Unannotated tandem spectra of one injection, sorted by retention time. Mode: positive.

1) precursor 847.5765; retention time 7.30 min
423.2172 <16> | 451.2507 <6> | 481.2198 <4> | 495.2374 <8> | 496.2461 <6> | 509.2546 <4> | 541.2819 <8> | 568.2667 <24> | 569.2758 <100> | 847.5790 <52>

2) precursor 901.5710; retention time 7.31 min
459.2166 <5> | 475.2051 <5> | 485.2342 <14> | 499.2119 <6> | 503.2473 <12> | 515.2444 <18> | 517.2230 <8> | 529.2227 <6> | 531.2395 <59> | 545.2183 <37> | 549.2525 <5> | 559.2338 <24> | 563.2666 <47> | 573.2116 <7> | 591.2607 <100> | 605.2396 <47> | 622.2774 <9> | 623.2727 <45> | 901.5684 <6>

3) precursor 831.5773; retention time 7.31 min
421.2390 <9> | 465.2278 <9> | 479.2445 <7> | 494.2709 <6> | 552.2737 <16> | 553.2813 <96> | 831.5771 <100>

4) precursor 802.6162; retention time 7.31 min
81.0705 <5> | 95.0860 <4> | 140.0682 <100> | 339.2896 <4> | 377.3048 <5> | 417.2980 <34> | 622.6143 <7> | 681.5430 <84> | 685.5306 <8> | 715.5543 <22> | 740.6194 <9> | 802.6214 <36>

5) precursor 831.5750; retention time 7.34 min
421.2393 <12> | 465.2285 <10> | 479.2447 <6> | 494.2681 <8> | 552.2724 <18> | 553.2818 <100> | 651.6498 <5> | 831.5777 <93>

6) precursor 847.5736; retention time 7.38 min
423.2171 <17> | 451.2501 <5> | 495.2380 <8> | 496.2486 <7> | 541.2817 <9> | 568.2674 <24> | 569.2761 <100> | 847.5808 <60>

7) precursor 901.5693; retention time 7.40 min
475.2114 <5> | 485.2349 <16> | 486.2034 <4> | 499.2124 <8> | 501.2313 <5> | 503.2463 <10> | 515.2439 <19> | 517.2217 <8> | 529.2235 <8> | 531.2397 <64> | 535.2338 <4> | 536.2387 <5> | 541.2231 <4> | 545.2182 <44> | 559.2341 <26> | 563.2674 <52> | 573.2146 <10> | 590.2509 <4> | 591.2609 <100> | 605.2399 <54> | 622.2792 <10> | 623.2681 <47> | 901.5654 <7>

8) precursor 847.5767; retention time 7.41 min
423.2171 <14> | 451.2475 <6> | 495.2393 <9> | 496.2470 <6> | 541.2828 <7> | 568.2676 <26> | 569.2761 <100> | 847.5812 <58>

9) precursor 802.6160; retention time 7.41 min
95.0862 <4> | 140.0683 <94> | 341.3037 <4> | 377.3065 <5> | 399.2877 <4> | 417.2975 <34> | 681.5428 <100> | 685.5413 <7> | 715.5544 <24> | 740.6161 <9> | 802.6197 <33>

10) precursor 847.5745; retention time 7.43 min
423.2173 <16> | 451.2500 <7> | 495.2386 <8> | 496.2461 <6> | 541.2832 <7> | 568.2685 <22> | 569.2761 <100> | 847.5804 <48>

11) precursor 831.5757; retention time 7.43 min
421.2393 <9> | 465.2290 <7> | 479.2458 <7> | 494.2685 <8> | 552.2731 <17> | 553.2814 <94> | 651.6506 <5> | 831.5769 <100>

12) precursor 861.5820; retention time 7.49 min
437.2341 <7> | 449.1983 <12> | 463.2138 <20> | 475.2145 <10> | 479.2470 <8> | 495.2350 <5> | 509.2594 <5> | 517.2253 <5> | 535.2381 <24> | 536.2413 <9> | 551.2656 <10> | 567.2646 <8> | 582.2845 <32> | 583.2931 <100> | 861.5891 <83>

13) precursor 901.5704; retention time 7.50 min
475.2025 <6> | 485.2343 <16> | 486.1989 <5> | 499.2121 <8> | 503.2490 <10> | 515.2442 <19> | 517.2236 <12> | 529.2248 <10> | 531.2396 <63> | 535.2329 <7> | 536.2407 <7> | 545.2183 <51> | 549.2533 <4> | 559.2346 <24> | 563.2675 <54> | 573.2144 <12> | 590.2521 <5> | 591.2609 <100> | 605.2399 <65> | 622.2789 <9> | 623.2596 <49> | 901.5668 <7>

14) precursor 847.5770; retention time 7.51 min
423.2175 <16> | 451.2489 <5> | 495.2375 <10> | 496.2448 <5> | 541.2839 <7> | 568.2675 <22> | 569.2761 <100> | 847.5797 <51>

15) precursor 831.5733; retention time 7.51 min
421.2384 <11> | 465.2294 <8> | 479.2435 <8> | 494.2692 <9> | 552.2741 <16> | 553.2819 <98> | 651.6494 <4> | 831.5773 <100>

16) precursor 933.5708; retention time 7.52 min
95.0860 <5> | 465.2272 <18> | 477.2708 <8> | 481.2227 <13> | 488.5599 <5> | 501.2273 <9> | 502.2385 <6> | 503.2454 <100> | 519.2372 <48> | 535.2310 <17> | 537.2513 <20> | 551.2597 <13> | 563.2276 <22> | 565.2446 <12> | 566.2492 <13> | 567.2575 <50> | 568.2718 <28> | 577.2453 <6> | 578.2534 <20> | 581.2405 <39> | 595.2573 <40> | 596.2610 <8> | 605.2415 <13> | 622.2426 <11> | 623.2530 <33> | 637.2648 <29> | 654.2638 <5> | 655.2765 <75> | 775.5020 <6> | 800.3921 <6> | 832.0625 <6> | 901.5471 <22> | 933.5677 <30>

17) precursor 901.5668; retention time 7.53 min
459.2116 <5> | 475.2043 <6> | 485.2344 <15> | 486.2042 <4> | 499.2143 <9> | 501.2290 <6> | 503.2482 <10> | 515.2448 <20> | 517.2258 <10> | 519.2377 <5> | 529.2243 <8> | 531.2397 <62> | 535.2357 <7> | 536.2411 <8> | 545.2183 <52> | 549.2521 <5> | 559.2350 <25> | 562.2208 <4> | 563.2674 <51> | 573.2138 <11> | 591.2606 <100> | 605.2397 <66> | 622.2742 <8> | 623.2590 <49> | 901.5620 <7>

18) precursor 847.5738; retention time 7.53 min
423.2176 <18> | 451.2475 <7> | 481.2237 <4> | 495.2412 <10> | 496.2467 <6> | 509.2554 <4> | 541.2813 <6> | 568.2680 <26> | 569.2758 <100> | 847.5801 <54>

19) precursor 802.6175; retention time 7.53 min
95.0860 <6> | 140.0683 <100> | 377.3051 <6> | 417.2978 <34> | 622.6111 <6> | 681.5434 <90> | 685.5363 <7> | 715.5566 <19> | 740.6165 <7> | 802.6187 <36>

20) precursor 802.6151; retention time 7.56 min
95.0861 <4> | 140.0682 <91> | 339.2901 <5> | 377.3039 <7> | 383.3520 <5> | 399.2875 <5> | 417.2972 <35> | 622.6158 <8> | 681.5433 <100> | 685.5403 <7> | 715.5554 <22> | 740.6193 <11> | 802.6180 <40>

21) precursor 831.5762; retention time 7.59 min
421.2386 <10> | 465.2274 <9> | 479.2455 <6> | 494.2674 <7> | 552.2738 <17> | 553.2815 <85> | 831.5770 <100>

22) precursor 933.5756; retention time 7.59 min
78.0215 <4> | 81.0707 <5> | 95.0857 <8> | 162.9666 <5> | 313.3205 <5> | 407.7126 <5> | 453.8730 <5> | 465.2292 <11> | 481.2234 <11> | 489.4427 <5> | 495.2423 <5> | 501.2281 <13> | 503.2450 <100> | 519.2402 <43> | 536.2393 <7> | 537.2495 <16> | 550.2594 <9> | 551.2675 <11> | 563.2289 <20> | 565.2443 <7> | 566.2488 <15> | 567.2583 <40> | 568.2629 <19> | 578.2504 <17> | 581.2407 <27> | 595.2524 <31> | 605.2398 <10> | 621.2658 <7> | 622.2375 <11> | 623.2537 <22> | 637.2651 <29> | 654.2733 <14> | 655.2780 <61> | 901.5422 <20> | 933.5712 <29>

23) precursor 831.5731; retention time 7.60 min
421.2406 <9> | 465.2300 <10> | 479.2401 <8> | 494.2682 <8> | 552.2747 <16> | 553.2816 <89> | 651.6498 <6> | 831.5777 <100>

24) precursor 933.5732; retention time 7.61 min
81.0704 <4> | 93.0700 <4> | 95.0861 <8> | 283.2034 <4> | 465.2290 <17> | 481.2216 <11> | 492.2467 <4> | 493.2590 <7> | 501.2284 <10> | 503.2444 <100> | 518.2319 <5> | 519.2388 <36> | 535.2358 <6> | 536.2509 <6> | 537.2489 <12> | 550.2505 <6> | 551.2604 <7> | 552.2697 <5> | 561.2519 <6> | 563.1497 <4> | 563.2243 <20> | 566.2456 <10> | 567.2583 <32> | 568.2635 <21> | 578.2524 <14> | 581.2383 <28> | 595.2538 <37> | 605.2365 <7> | 622.2442 <9> | 623.2454 <25> | 637.2612 <20> | 654.2673 <14> | 655.2784 <54> | 901.5425 <15> | 933.5790 <25>

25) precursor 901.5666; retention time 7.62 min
83.0862 <4> | 459.2155 <6> | 475.2512 <5> | 485.2338 <16> | 486.2018 <5> | 499.2139 <11> | 501.2299 <8> | 503.2485 <12> | 515.2446 <23> | 517.2245 <14> | 519.2400 <5> | 529.2222 <12> | 531.2394 <64> | 535.2342 <9> | 536.2439 <8> | 545.2178 <57> | 549.2517 <5> | 559.2333 <26> | 563.2669 <51> | 573.2149 <14> | 591.2604 <100> | 605.2399 <70> | 622.2753 <10> | 623.2601 <49> | 901.5538 <7>

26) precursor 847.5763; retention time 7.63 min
423.2167 <15> | 451.2484 <7> | 481.2191 <5> | 495.2390 <11> | 496.2461 <6> | 541.2812 <5> | 568.2670 <26> | 569.2757 <100> | 847.5817 <51>

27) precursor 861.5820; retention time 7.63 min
421.2389 <4> | 449.1985 <12> | 463.2124 <24> | 464.2206 <5> | 475.2132 <13> | 491.2454 <5> | 495.2449 <4> | 507.2763 <4> | 509.2540 <6> | 517.2224 <10> | 519.2393 <5> | 523.2676 <5> | 535.2347 <28> | 536.2426 <9> | 551.2646 <11> | 565.2850 <5> | 567.2567 <5> | 582.2845 <40> | 583.2922 <100> | 847.0108 <4> | 861.5872 <89>

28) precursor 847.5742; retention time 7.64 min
423.2167 <18> | 451.2491 <6> | 481.2227 <4> | 495.2377 <8> | 496.2474 <7> | 541.2805 <6> | 568.2676 <28> | 569.2759 <100> | 847.5795 <58>

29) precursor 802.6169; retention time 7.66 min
140.0682 <94> | 341.3054 <6> | 377.3040 <6> | 417.2977 <36> | 622.6148 <9> | 681.5424 <100> | 685.5389 <8> | 699.5522 <4> | 715.5544 <23> | 740.6194 <8> | 802.6197 <40>

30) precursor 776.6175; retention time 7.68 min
144.1020 <17> | 162.1125 <4> | 236.1493 <100> | 252.1442 <9> | 482.3842 <13> | 496.4034 <14> | 500.3947 <18> | 514.4135 <26>

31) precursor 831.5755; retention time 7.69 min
421.2403 <9> | 465.2292 <8> | 479.2437 <8> | 494.2661 <6> | 552.2738 <16> | 553.2813 <95> | 651.6504 <5> | 813.5690 <4> | 831.5770 <100>

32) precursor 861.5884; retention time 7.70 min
437.2309 <6> | 449.1983 <12> | 463.2122 <16> | 464.2224 <5> | 475.2120 <13> | 476.2596 <6> | 479.2440 <9> | 517.2276 <6> | 519.2394 <7> | 523.2723 <4> | 535.2339 <22> | 536.2385 <7> | 551.2657 <13> | 552.2709 <5> | 565.2783 <4> | 567.2654 <5> | 582.2831 <39> | 583.2920 <100> | 829.5632 <4> | 861.5848 <67>

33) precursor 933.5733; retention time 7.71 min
95.0860 <7> | 148.0916 <5> | 322.7659 <5> | 465.2310 <8> | 481.2236 <13> | 501.2274 <13> | 503.2451 <100> | 518.2198 <6> | 519.2364 <50> | 535.2410 <12> | 536.2409 <7> | 537.2477 <15> | 547.2312 <8> | 550.2580 <7> | 551.2621 <8> | 563.2278 <22> | 565.2435 <6> | 566.2465 <14> | 567.2576 <42> | 568.2665 <20> | 578.2494 <12> | 581.2396 <28> | 595.2530 <33> | 596.2655 <7> | 605.2360 <12> | 621.2670 <8> | 622.2429 <8> | 623.2484 <33> | 637.2645 <33> | 654.2679 <18> | 655.2769 <80> | 901.5427 <20> | 933.5690 <34>

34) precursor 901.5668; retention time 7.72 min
459.2175 <5> | 475.2102 <5> | 485.2352 <15> | 499.2134 <10> | 501.2302 <6> | 503.2511 <11> | 515.2452 <21> | 517.2241 <12> | 519.2400 <5> | 529.2263 <9> | 531.2401 <60> | 535.2332 <6> | 536.2427 <8> | 541.2235 <4> | 545.2177 <48> | 549.2473 <4> | 559.2344 <22> | 563.2675 <50> | 573.2126 <11> | 591.2605 <100> | 605.2397 <58> | 622.2803 <8> | 623.2557 <48> | 901.5701 <4>

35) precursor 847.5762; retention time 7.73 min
423.2179 <17> | 451.2500 <7> | 481.2186 <4> | 495.2379 <10> | 496.2450 <6> | 541.2816 <8> | 568.2679 <21> | 569.2757 <100> | 847.5788 <51>

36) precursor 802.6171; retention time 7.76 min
95.0860 <5> | 140.0683 <100> | 339.2897 <4> | 377.3056 <8> | 417.2977 <31> | 622.6147 <7> | 681.5428 <88> | 685.5361 <7> | 715.5555 <21> | 740.6205 <9> | 802.6190 <37>

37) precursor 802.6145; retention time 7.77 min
140.0683 <96> | 377.3040 <7> | 399.2864 <4> | 417.2972 <34> | 622.6149 <7> | 681.5428 <100> | 685.5383 <8> | 715.5540 <24> | 740.6235 <8> | 802.6191 <36>

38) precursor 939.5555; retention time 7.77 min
108.9096 <5> | 293.0702 <5> | 345.3487 <5> | 447.2525 <14> | 501.2321 <6> | 509.2273 <6> | 514.2323 <16> | 523.2205 <4> | 552.2110 <9> | 553.2190 <27> | 557.2469 <6> | 567.2354 <20> | 570.2230 <18> | 573.2447 <20> | 585.2458 <13> | 611.2220 <9> | 617.2700 <6> | 629.2372 <100> | 661.2665 <38> | 754.7466 <6> | 939.5610 <24>

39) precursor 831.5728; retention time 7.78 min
421.2389 <8> | 465.2307 <8> | 479.2439 <8> | 494.2646 <6> | 552.2735 <17> | 553.2816 <88> | 651.6412 <6> | 831.5770 <100>

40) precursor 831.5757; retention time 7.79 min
421.2437 <7> | 465.2255 <8> | 479.2454 <5> | 494.2676 <7> | 552.2722 <16> | 553.2818 <86> | 651.6489 <6> | 831.5764 <100>

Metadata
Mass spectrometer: Q Exactive
Sample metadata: run type: blank
Data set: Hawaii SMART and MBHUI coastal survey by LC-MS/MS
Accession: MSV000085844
